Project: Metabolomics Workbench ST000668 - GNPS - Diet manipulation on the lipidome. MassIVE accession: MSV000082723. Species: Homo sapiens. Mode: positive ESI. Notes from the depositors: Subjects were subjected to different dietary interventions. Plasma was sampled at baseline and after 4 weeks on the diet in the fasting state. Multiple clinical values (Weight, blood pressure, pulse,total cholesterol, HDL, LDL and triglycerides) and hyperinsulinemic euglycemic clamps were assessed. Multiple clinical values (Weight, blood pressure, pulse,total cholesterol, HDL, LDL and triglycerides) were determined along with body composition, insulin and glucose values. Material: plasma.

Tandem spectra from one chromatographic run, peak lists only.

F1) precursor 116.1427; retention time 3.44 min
Low, 0-5% | 74.1100
Mid, 5-25% | 58.0664
High, 25-100% | 74.0970, 116.1450

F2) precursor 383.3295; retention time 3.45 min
Low, 0-5% | 344.2627
Mid, 5-25% | 341.2500
High, 25-100% | 367.2795, 383.3261

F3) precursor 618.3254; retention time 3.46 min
Low, 0-5% | 88.1114, 191.0665, 209.0783, 236.1627, 250.1768, 313.1802, 534.3873, 552.2261, 618.3323
Mid, 5-25% | 149.0230, 167.0332, 184.0724, 279.1568, 367.2812, 383.3307, 391.2792, 552.3977
High, 25-100% | 425.3213

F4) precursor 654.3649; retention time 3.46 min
Low, 0-5% | 367.2813, 581.2778, 654.3700
Mid, 5-25% | 425.3224, 552.3994
High, 25-100% | 637.3165

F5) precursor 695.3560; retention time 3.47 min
Low, 0-5% | 59.0625, 552.3994
Mid, 5-25% | 425.3228, 581.2807, 654.3367, 659.2932
High, 25-100% | 637.3133, 695.3587

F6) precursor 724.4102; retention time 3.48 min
Low, 0-5% | 552.4016, 581.2809
Mid, 5-25% | 425.3234, 654.3372, 659.3032
High, 25-100% | 637.3085, 695.3606

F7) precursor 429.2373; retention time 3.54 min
Low, 0-5% | 191.0688, 209.0799, 279.1581
Mid, 5-25% | 167.0344, 301.1402, 391.2833
High, 25-100% | 149.0223, 413.2638

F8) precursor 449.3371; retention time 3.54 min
Low, 0-5% | 167.0328, 301.1361, 301.1477, 429.2479, 429.3203
Mid, 5-25% | 149.0222, 209.0795, 279.1614, 391.2820, 449.3404
High, 25-100% | 59.0622, 413.2643

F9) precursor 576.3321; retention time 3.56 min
Low, 0-5% | 149.0204, 263.1258, 429.2447, 449.3333, 471.3219
Mid, 5-25% | 133.0641, 279.1575, 363.1684, 391.2817, 397.2028, 411.1786, 475.2984, 478.3857, 492.4158
High, 25-100% | 119.0842, 413.2659, 531.2725, 576.3293

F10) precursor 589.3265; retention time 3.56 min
Low, 0-5% | 419.2797, 475.2962, 558.4482
Mid, 5-25% | 119.0852, 133.0634, 243.1000, 301.1385, 307.1207, 391.2833, 393.2975, 397.1969, 411.1775, 429.2468, 449.3415, 478.3864, 492.4012, 576.4700
High, 25-100% | 59.0622, 413.2647, 531.2709, 576.3290, 589.3236

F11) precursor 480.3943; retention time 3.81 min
Low, 0-5% | 406.2258
Mid, 5-25% | 59.0611, 149.0190, 167.0712, 223.0625, 269.2155, 414.2635, 445.3772, 462.4060, 463.3944
High, 25-100% | 88.1131, 89.1161, 480.3914

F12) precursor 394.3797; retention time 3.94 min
Low, 0-5% | 133.0872, 152.0295, 168.0368, 169.0395, 195.0144, 218.0646, 261.1657
Mid, 5-25% | 149.0222, 150.0258, 151.0273, 178.0640, 195.1266, 261.1102, 377.3233, 394.3806
High, 25-100% | 59.0620

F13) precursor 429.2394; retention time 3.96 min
Low, 0-5% | 59.0627, 170.0415, 192.0731, 193.0748, 209.0796, 211.0880, 282.1640, 349.3217, 377.3322
Mid, 5-25% | 149.0229, 150.0267, 151.0279, 152.0295, 169.0368, 195.1215, 210.0811, 261.1095, 359.0209, 394.2591, 394.2961
High, 25-100% | 394.3734, 429.2380

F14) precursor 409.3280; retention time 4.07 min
Low, 0-5% | 71.0868, 209.0797, 279.1575
Mid, 5-25% | 167.0329, 168.0366, 280.1613
High, 25-100% | 149.0225, 150.0256, 312.3253, 392.2865, 409.3281

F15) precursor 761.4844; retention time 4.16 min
Low, 0-5% | 179.1058
Mid, 5-25% | 744.4556
High, 25-100% | 219.1737, 326.3409, 761.4833

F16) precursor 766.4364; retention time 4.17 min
Low, 0-5% | 744.4561, 761.5857
High, 25-100% | 219.1735, 761.4802, 766.4301

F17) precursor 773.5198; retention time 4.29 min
Low, 0-5% | 728.4636
Mid, 5-25% | 219.1731
High, 25-100% | 745.4872, 750.4424, 773.5192

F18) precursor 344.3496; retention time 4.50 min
Low, 0-5% | 152.0600, 233.0369, 305.3107, 323.3219, 327.2012
Mid, 5-25% | 327.0774, 340.3474
High, 25-100% | 344.3488

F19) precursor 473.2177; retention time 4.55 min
Low, 0-5% | 147.1160, 279.1585, 305.0358, 361.0995, 413.2621, 425.4354, 454.3243
Mid, 5-25% | 147.0190, 165.0299, 167.0349, 229.0021, 303.2991, 321.3130, 394.2961, 436.3080, 473.2195
High, 25-100% | 149.0227, 338.3405, 391.2848, 417.1577, 436.3418

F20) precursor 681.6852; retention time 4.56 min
Mid, 5-25% | 184.0724, 338.3406, 417.1585, 681.6821
High, 25-100% | 344.3497, 673.5249

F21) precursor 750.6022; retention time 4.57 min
Mid, 5-25% | 673.5237, 750.5967
High, 25-100% | 344.3492, 413.2652, 681.6808

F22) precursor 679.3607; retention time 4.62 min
Low, 0-5% | 223.0509, 279.1147, 335.1763, 453.1206, 638.3361
Mid, 5-25% | 59.0626, 509.1835, 565.2474
High, 25-100% | 621.3087, 679.3616

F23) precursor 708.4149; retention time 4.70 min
Low, 0-5% | 706.1410
Mid, 5-25% | 88.1133, 643.2906
High, 25-100% | 708.4132

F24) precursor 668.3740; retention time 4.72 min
Low, 0-5% | 433.1512, 453.1206, 622.3122, 645.3268
Mid, 5-25% | 509.1819, 565.2444
High, 25-100% | 621.3080, 623.3126, 666.3657, 668.3708

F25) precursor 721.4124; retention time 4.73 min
Low, 0-5% | 101.1074, 433.1501, 510.1844, 566.2504, 687.3721
Mid, 5-25% | 509.1806, 511.1925, 565.2473, 567.2521, 622.3085, 645.3252
High, 25-100% | 621.3052, 623.3140, 666.3663, 668.3705, 721.4017

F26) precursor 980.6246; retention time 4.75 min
Mid, 5-25% | 509.1822, 565.2438, 980.6235
High, 25-100% | 621.3088, 643.2905, 958.6406

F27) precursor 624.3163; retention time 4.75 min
Low, 0-5% | 224.0547, 241.0614, 297.1244
Mid, 5-25% | 215.1422, 223.0505, 271.2055, 279.1143, 335.1765, 397.0590, 453.1200, 511.1885, 512.1928, 568.2513, 569.2389
High, 25-100% | 509.1844, 565.2458, 624.3187

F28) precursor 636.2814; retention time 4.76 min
Low, 0-5% | 215.1401, 224.0543, 241.0588, 272.2076, 280.1169, 297.1259, 397.0579, 456.1314
Mid, 5-25% | 223.0512, 271.2030, 279.1117, 335.1735, 453.1201, 511.1931, 512.1912, 568.2552, 569.2379, 625.3118
High, 25-100% | 509.1807, 565.2440, 624.3192

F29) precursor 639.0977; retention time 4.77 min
Low, 0-5% | 224.0545, 620.3240, 624.3219
Mid, 5-25% | 223.0514, 271.2055, 272.2088, 279.1143, 280.1176, 335.1766, 336.1804, 453.1217, 454.1254, 565.2463, 621.3079, 623.3588, 623.9388, 624.1332
High, 25-100% | 509.1833, 510.1866, 566.2484, 622.3101

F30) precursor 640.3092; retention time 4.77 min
Low, 0-5% | 455.1283, 509.1841
Mid, 5-25% | 454.1255, 510.1886, 511.1910, 566.2498, 567.2534, 622.3126
High, 25-100% | 623.3139

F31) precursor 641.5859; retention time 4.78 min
Low, 0-5% | 454.1255
Mid, 5-25% | 455.1268, 510.1871, 511.1908, 512.1927, 567.2526, 568.2550
High, 25-100% | 623.3160, 624.3193

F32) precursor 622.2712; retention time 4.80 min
Low, 0-5% | 215.1420, 397.0593, 398.0621, 433.1534, 434.1559, 620.3239
Mid, 5-25% | 223.0514, 224.0545, 271.2052, 272.2084, 279.1137, 280.1172, 335.1766, 336.1799, 453.1214, 454.1250, 565.2459
High, 25-100% | 509.1841, 510.1880, 566.2505

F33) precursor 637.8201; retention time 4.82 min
Low, 0-5% | 622.9357
Mid, 5-25% | 223.0515, 271.2052, 279.1142, 335.1770, 453.1216
High, 25-100% | 509.1828, 565.2457, 621.3069

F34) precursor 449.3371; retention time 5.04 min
Low, 0-5% | 191.0684
Mid, 5-25% | 167.0345, 209.0804, 279.1570, 284.2903, 301.1415, 419.3132, 449.3399
High, 25-100% | 59.0630, 149.0232, 354.3718, 391.2831, 413.2648, 436.3422

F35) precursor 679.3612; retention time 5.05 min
Low, 0-5% | 458.4194
Mid, 5-25% | 59.0627, 453.1227, 509.1839, 565.2460, 638.3353
High, 25-100% | 621.3093, 679.3614

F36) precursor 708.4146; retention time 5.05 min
Low, 0-5% | 453.1196, 458.4178
Mid, 5-25% | 88.1129, 509.1842, 565.2457, 638.3303
High, 25-100% | 621.3090, 679.3597, 708.4138

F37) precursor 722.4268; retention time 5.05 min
Low, 0-5% | 453.1273, 458.4196, 569.2460
Mid, 5-25% | 102.1282, 509.1830, 565.2475, 638.3384, 722.4258
High, 25-100% | 621.3081, 679.3637, 708.4122

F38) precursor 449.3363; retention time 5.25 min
Mid, 5-25% | 167.0325, 191.0680, 209.0793, 279.1585, 301.1412, 449.3358
High, 25-100% | 59.0624, 149.0223, 391.2838, 413.2628, 436.3395

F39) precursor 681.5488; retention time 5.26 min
Low, 0-5% | 509.1643, 621.3004
Mid, 5-25% | 149.0231, 167.0315, 209.0788, 279.1581, 301.1403, 498.4818, 621.3347, 622.4788, 622.5015
High, 25-100% | 391.2838, 413.2650, 436.3421, 449.3355, 681.5480

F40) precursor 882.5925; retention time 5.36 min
Low, 0-5% | 219.1708, 657.5420, 673.3722, 675.4113
High, 25-100% | 184.0728, 675.5389, 678.5034, 678.5438, 719.5655, 882.5881

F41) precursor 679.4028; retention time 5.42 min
Low, 0-5% | 59.0625, 385.2965, 519.3665
Mid, 5-25% | 119.0859, 184.0725, 366.3741, 679.3979
High, 25-100% | 621.3445, 653.4412, 670.4667

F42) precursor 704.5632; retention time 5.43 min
Low, 0-5% | 385.2947, 515.4594, 519.3675
Mid, 5-25% | 184.0721, 621.3458, 639.4537, 670.4644, 679.3943, 679.5066, 704.5670
High, 25-100% | 653.4383, 698.4996

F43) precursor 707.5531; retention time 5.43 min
Low, 0-5% | 515.4636, 519.3647
Mid, 5-25% | 184.0721, 185.0760, 186.0762, 621.3483, 639.4556, 670.4719, 679.3931, 679.5080
High, 25-100% | 653.4398, 698.4996, 704.5674

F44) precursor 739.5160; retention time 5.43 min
Low, 0-5% | 185.0782, 515.4550, 519.3658, 524.4935, 533.3391, 639.4537, 680.4299, 707.3811
Mid, 5-25% | 184.0720, 621.3451, 648.4939, 670.4568, 679.3878, 679.5106, 739.5131
High, 25-100% | 653.4375, 698.4957, 704.5618, 707.5651

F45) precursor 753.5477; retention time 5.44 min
Low, 0-5% | 648.4885, 670.4678, 681.4441, 704.5199, 707.3806
Mid, 5-25% | 184.0726, 388.3544, 621.3427, 653.4387, 679.5157, 680.4370, 704.5660, 707.5635, 739.5059, 753.5364
High, 25-100% | 698.4989, 740.5330

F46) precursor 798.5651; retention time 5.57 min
Low, 0-5% | 299.0602, 359.0243, 429.0934, 445.1159, 593.4475, 711.4838, 717.4399
Mid, 5-25% | 355.0709, 371.0975, 391.2838, 528.4733, 776.2260, 776.5164, 776.5637, 776.5956
High, 25-100% | 184.0727, 652.4655, 689.5558, 711.5380, 754.5346, 798.5585

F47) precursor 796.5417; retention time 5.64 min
Low, 0-5% | 692.5598, 778.2295
Mid, 5-25% | 184.0732, 796.5425
High, 25-100% | 774.5620, 778.5358

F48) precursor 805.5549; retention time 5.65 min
Low, 0-5% | 185.0770, 221.1805, 222.1846, 613.4774, 737.4650, 778.2268, 788.5352
Mid, 5-25% | 184.0730, 219.1735, 220.1779, 774.5615, 796.5441
High, 25-100% | 778.5364, 805.5564

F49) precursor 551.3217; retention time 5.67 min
Low, 0-5% | 327.0723
Mid, 5-25% | 327.0600, 495.2440
High, 25-100% | 383.1410, 439.2033, 495.2669, 551.3145

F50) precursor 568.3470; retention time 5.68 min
Mid, 5-25% | 327.0773, 383.1387, 568.3551
High, 25-100% | 439.2036, 495.2623, 551.3263

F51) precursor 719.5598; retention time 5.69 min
Low, 0-5% | 327.0784, 568.3536
Mid, 5-25% | 383.1396, 439.2027, 495.2665, 609.3782
High, 25-100% | 184.0730, 551.3269, 719.5673

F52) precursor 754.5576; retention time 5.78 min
Low, 0-5% | 752.1202
Mid, 5-25% | 569.4514, 693.4437
High, 25-100% | 184.0730, 752.5181

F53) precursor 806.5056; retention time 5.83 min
Low, 0-5% | 370.1736, 588.3407, 668.4884, 689.5574, 703.5731, 704.5202, 718.5399, 718.5856
Mid, 5-25% | 184.0724, 704.5756, 715.5717, 727.5694
High, 25-100% | 806.5146

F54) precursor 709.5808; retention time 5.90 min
Low, 0-5% | 184.0720, 526.5156
Mid, 5-25% | 650.5049
High, 25-100% | 594.4830, 709.5781

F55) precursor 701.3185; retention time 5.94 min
Low, 0-5% | 137.0556, 177.1612, 193.0855, 204.1341, 428.3741
Mid, 5-25% | 149.1315, 165.0883, 175.1060, 189.1225, 203.1254, 216.9779, 217.1200, 289.2862, 307.2964, 417.3693, 427.3591
High, 25-100% | 139.0745, 184.0717, 445.3635

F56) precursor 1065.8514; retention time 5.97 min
Mid, 5-25% | 703.5722, 725.5532, 726.5522
High, 25-100% | 184.0722, 780.5502, 786.5870

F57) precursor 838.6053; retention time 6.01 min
Mid, 5-25% | 838.6041
High, 25-100% | 184.0729, 780.5526, 806.5677

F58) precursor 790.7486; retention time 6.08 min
Low, 0-5% | 404.3845
Mid, 5-25% | 369.3497
High, 25-100% | 184.0725, 782.5638

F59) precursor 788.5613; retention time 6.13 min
Mid, 5-25% | 184.0727, 788.5674
High, 25-100% | 744.5513

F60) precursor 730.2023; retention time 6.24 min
Mid, 5-25% | 185.0754
High, 25-100% | 184.0726, 705.5864

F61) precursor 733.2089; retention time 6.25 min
Mid, 5-25% | 185.0753
High, 25-100% | 184.0727

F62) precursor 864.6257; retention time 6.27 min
Mid, 5-25% | 864.6182
High, 25-100% | 184.0724, 806.5661, 832.5817

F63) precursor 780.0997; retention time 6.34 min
Low, 0-5% | 575.5012
Mid, 5-25% | 185.0752, 597.4821, 721.4741
High, 25-100% | 184.0723, 718.5901, 755.6000, 758.5656, 759.5692, 760.5719
